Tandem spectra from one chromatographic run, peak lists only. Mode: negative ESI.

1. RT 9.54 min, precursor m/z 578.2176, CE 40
- MAJOR [> 25 %]: 78.9578, 152.9947, 267.2324
- MINOR [≤ 25 %]: 96.9686, 99.9247, 115.9197, 141.9597, 150.9799, 178.8831, 179.8917, 180.9000, 196.8940, 235.9209, 281.2496, 421.2373, 464.2809, 542.1973, 578.2205

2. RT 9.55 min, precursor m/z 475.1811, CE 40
- MAJOR [> 25 %]: 53.9181, 76.9928, 78.9578, 78.9845, 111.9022, 133.1333, 152.9950, 267.2335, 323.0032

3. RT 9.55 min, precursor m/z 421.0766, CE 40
- MAJOR [> 25 %]: 152.9948, 253.2172
- MINOR [≤ 25 %]: 78.9578, 96.9686, 110.9840, 167.0105, 171.0053, 185.0208, 218.8528, 254.2193

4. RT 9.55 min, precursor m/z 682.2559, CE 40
- MAJOR [> 25 %]: 217.8571, 281.2483, 478.2924
- MINOR [≤ 25 %]: 78.9578, 112.9844, 140.0100, 143.1469, 196.0372, 217.8827, 223.9512, 299.9849, 372.8608, 500.2835, 546.2812

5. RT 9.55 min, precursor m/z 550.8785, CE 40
- MAJOR [> 25 %]: 78.9578, 152.9947
- MINOR [≤ 25 %]: 79.9431, 96.9685, 244.2219, 267.2336, 268.9742, 421.2358, 422.2411, 483.2766, 502.2024, 505.1883

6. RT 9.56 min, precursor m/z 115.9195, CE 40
- MAJOR [> 25 %]: 99.9245, 115.9196
- MINOR [≤ 25 %]: 100.9246

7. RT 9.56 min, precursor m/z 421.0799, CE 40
- MAJOR [> 25 %]: 152.9947, 253.2171
- MINOR [≤ 25 %]: 78.9578, 96.9680, 110.9840, 167.0105, 171.0059, 185.0213, 218.8303, 253.1383, 253.2795, 254.2211

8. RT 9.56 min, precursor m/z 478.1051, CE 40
- MAJOR [> 25 %]: 281.2484
- MINOR [≤ 25 %]: 78.9578, 140.0106, 152.9947, 196.0373, 214.0476, 218.8467, 281.1724, 282.2513

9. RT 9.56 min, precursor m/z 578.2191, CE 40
- MAJOR [> 25 %]: 78.9577, 152.9948, 267.2326
- MINOR [≤ 25 %]: 96.9681, 99.9244, 115.9195, 141.9590, 150.9798, 178.8832, 179.8909, 180.8992, 196.8944, 217.9423, 217.9695, 281.2479, 464.2791, 542.1969, 578.2194

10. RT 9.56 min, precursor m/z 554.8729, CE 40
- MAJOR [> 25 %]: 78.9578, 110.9746, 152.9949, 227.2013, 267.2328, 417.9594

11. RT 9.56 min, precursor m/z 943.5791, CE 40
- MAJOR [> 25 %]: 78.9578, 267.2328, 281.2482, 464.2765, 478.2924
- MINOR [≤ 25 %]: 72.9119, 135.0236, 140.0108, 196.0374, 218.2383, 218.2677, 282.2534, 465.2806, 478.3627, 563.6575, 745.3933

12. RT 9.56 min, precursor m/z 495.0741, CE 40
- MAJOR [> 25 %]: 267.2331, 268.2363
- MINOR [≤ 25 %]: 55.0301, 78.9578, 152.9947, 153.9978, 171.0055, 227.0322, 245.0427

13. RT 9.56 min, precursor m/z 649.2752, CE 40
- MAJOR [> 25 %]: 78.9577, 152.9945, 171.0053, 649.2732
- MINOR [≤ 25 %]: 115.9191, 158.9014, 212.1091, 224.8419, 267.2338, 294.2468, 421.2375, 425.3069

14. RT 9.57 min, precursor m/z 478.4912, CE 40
- MAJOR [> 25 %]: 281.2486
- MINOR [≤ 25 %]: 78.9578, 140.0106, 152.9945, 196.0373, 214.0483, 281.1725, 282.2517

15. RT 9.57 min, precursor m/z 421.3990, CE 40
- MAJOR [> 25 %]: 152.9948, 253.2173
- MINOR [≤ 25 %]: 78.9578, 96.9685, 110.9840, 167.0105, 171.0051, 185.0213, 253.2813, 254.2205

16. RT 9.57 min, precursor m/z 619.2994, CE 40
- MAJOR [> 25 %]: 78.9578, 152.9947, 217.9778, 421.2356
- MINOR [≤ 25 %]: 61.0739, 66.9445, 73.9653, 96.9685, 110.9747, 115.9193, 216.8156, 267.2328, 363.1174, 619.3008

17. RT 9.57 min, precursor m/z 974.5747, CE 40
- MAJOR [> 25 %]: 267.2329, 495.2727
- MINOR [≤ 25 %]: 78.9578, 94.9306, 152.9947, 194.1601, 237.8316, 257.9566, 260.2090, 267.2658, 268.2374, 496.2787, 500.4427, 574.1655, 641.9611, 714.6072

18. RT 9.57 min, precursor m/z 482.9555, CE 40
- MAJOR [> 25 %]: 255.2328
- MINOR [≤ 25 %]: 78.9578, 96.9687, 152.9948, 171.0053, 227.0318, 245.0432, 253.2175, 254.2202

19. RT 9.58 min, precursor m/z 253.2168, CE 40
- MAJOR [> 25 %]: 253.2172
- MINOR [≤ 25 %]: 221.8396

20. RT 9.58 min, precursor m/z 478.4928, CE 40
- MAJOR [> 25 %]: 281.2485
- MINOR [≤ 25 %]: 78.9578, 140.0106, 152.9945, 196.0374, 214.0478, 218.2410, 281.1736, 282.2514

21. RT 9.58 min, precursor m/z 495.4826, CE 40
- MAJOR [> 25 %]: 267.2330
- MINOR [≤ 25 %]: 55.0301, 78.9578, 152.9947, 171.0054, 227.0323, 245.0424, 267.3031, 268.2361

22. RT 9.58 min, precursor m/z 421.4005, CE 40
- MAJOR [> 25 %]: 152.9948, 253.2173
- MINOR [≤ 25 %]: 78.9578, 96.9682, 110.9840, 167.0105, 171.0060, 185.0213, 253.1378, 253.2799, 254.2204

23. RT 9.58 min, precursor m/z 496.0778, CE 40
- MAJOR [> 25 %]: 267.2331, 268.2363
- MINOR [≤ 25 %]: 55.0301, 78.9578, 152.9948, 153.9981, 171.0058, 218.2102, 227.0320, 245.0430, 267.1630

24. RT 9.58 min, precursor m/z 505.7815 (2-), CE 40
- MAJOR [> 25 %]: 267.2327
- MINOR [≤ 25 %]: 78.9578, 152.9946, 167.0107, 196.0371, 218.2932, 218.3186, 253.2169, 254.2207, 267.1623, 267.1980, 268.2369, 269.2382, 281.2479, 437.2573, 505.7820, 757.3377

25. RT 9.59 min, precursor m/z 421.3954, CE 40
- MAJOR [> 25 %]: 152.9948, 253.2172
- MINOR [≤ 25 %]: 78.9578, 96.9684, 110.9839, 167.0105, 185.0211, 218.1659, 218.1932, 253.1545, 254.2204

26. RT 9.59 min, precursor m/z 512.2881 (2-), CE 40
- MAJOR [> 25 %]: 152.9947, 267.2328, 512.2875
- MINOR [≤ 25 %]: 78.9577, 86.2363, 87.8398, 92.2296, 218.9366, 253.2174, 263.9674, 267.2077, 268.2366, 303.4367, 387.1752, 519.0668, 603.3450, 757.3525, 937.7778

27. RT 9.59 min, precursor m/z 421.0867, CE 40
- MAJOR [> 25 %]: 152.9947, 253.2171
- MINOR [≤ 25 %]: 78.9578, 96.9682, 110.9841, 167.0105, 185.0209, 253.2808, 254.2204

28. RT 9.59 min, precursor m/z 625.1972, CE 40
- MAJOR [> 25 %]: 78.9578, 152.9946, 253.2164, 421.2377, 489.2220
- MINOR [≤ 25 %]: 112.9844, 116.9266, 167.0107, 180.9213, 207.0642, 248.0522, 267.2318, 268.2350, 328.9963

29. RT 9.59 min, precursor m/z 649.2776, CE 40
- MAJOR [> 25 %]: 78.9578, 152.9950, 171.0057
- MINOR [≤ 25 %]: 62.0379, 68.0676, 115.9193, 130.9432, 224.8366, 224.8582, 267.2340, 421.2353, 649.2798

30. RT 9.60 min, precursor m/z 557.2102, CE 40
- MAJOR [> 25 %]: 78.9579, 152.9948, 253.2170, 421.2372, 489.2216
- MINOR [≤ 25 %]: 52.0014, 82.0576, 110.9845, 112.9850, 148.9564, 167.0108, 217.9330, 217.9740, 218.0170, 253.2448, 267.2327

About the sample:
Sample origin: Edwardsiella tarda
Mass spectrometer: Agilent 6470A
Sample: strain: ATCC 15947; medium: M9 minimal medium; treatment: control (no arginine); material: Bacterial cells; time: 5 h; sample source: Wild-type
Data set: Impact of Exogenous Arginine Addition on the Bacterial Metabolome
